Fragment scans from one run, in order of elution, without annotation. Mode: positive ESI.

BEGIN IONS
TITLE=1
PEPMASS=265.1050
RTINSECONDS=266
265.105 999
263.240 60
232.126 73
231.115 88
227.203 73
220.110 60
190.090 86
174.845 121
162.138 55
139.071 70
END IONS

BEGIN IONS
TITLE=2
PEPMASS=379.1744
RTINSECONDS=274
379.172 999
360.665 53
349.937 45
319.150 174
302.195 40
281.203 49
226.951 43
181.127 47
177.134 102
137.139 66
END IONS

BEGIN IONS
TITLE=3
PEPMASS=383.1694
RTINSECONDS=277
383.167 999
381.241 70
381.194 90
367.227 106
346.207 50
323.146 80
321.177 73
175.118 61
173.093 54
121.101 213
END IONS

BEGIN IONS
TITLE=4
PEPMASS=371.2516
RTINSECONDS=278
371.253 999
369.199 205
353.244 113
299.208 119
259.987 122
237.144 145
233.815 110
197.134 113
140.042 110
83.014 116
END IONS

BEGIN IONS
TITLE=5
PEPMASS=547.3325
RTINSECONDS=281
547.330 827
545.352 136
545.314 151
545.268 120
423.246 294
422.244 999
362.218 97
333.225 95
256.157 154
255.147 373
END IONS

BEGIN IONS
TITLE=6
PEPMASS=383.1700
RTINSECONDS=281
383.171 443
381.187 999
323.183 59
321.168 131
261.150 72
173.084 68
171.120 91
161.132 117
121.101 118
119.089 78
END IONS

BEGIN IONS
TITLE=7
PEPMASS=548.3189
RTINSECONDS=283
546.353 93
423.245 352
422.243 999
421.232 105
362.228 144
256.149 91
255.152 533
227.103 88
216.135 78
212.128 81
END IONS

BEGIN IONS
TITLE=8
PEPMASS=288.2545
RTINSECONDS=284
288.253 999
281.161 77
270.240 106
259.258 93
256.127 116
242.248 144
217.196 55
174.992 65
102.058 83
81.060 106
END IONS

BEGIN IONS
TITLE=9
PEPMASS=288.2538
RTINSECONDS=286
288.255 999
244.113 53
242.248 310
216.133 52
193.142 47
171.013 43
149.136 52
139.003 44
113.065 43
88.077 115
END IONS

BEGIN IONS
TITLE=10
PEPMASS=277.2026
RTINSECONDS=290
259.128 63
253.906 73
245.073 57
238.183 101
221.103 92
207.056 76
204.104 85
171.139 999
127.109 57
109.101 70
END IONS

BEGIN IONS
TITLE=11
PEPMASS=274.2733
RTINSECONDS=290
274.277 999
261.139 46
256.265 148
253.188 46
245.277 65
192.096 55
171.138 227
161.062 50
106.090 67
88.077 53
END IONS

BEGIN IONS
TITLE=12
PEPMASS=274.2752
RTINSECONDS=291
274.275 999
256.263 108
245.088 53
235.034 56
224.128 40
214.224 40
190.088 50
185.038 45
171.138 71
85.095 47
END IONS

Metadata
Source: Homo sapiens
Acquired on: maXis
Preparation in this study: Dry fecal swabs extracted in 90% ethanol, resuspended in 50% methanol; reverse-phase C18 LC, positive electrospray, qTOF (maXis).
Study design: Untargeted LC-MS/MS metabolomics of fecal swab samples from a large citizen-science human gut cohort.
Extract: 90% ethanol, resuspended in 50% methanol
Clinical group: healthy
Material: feces
Project: AmericanGut3K dataset
Tags: Fecal
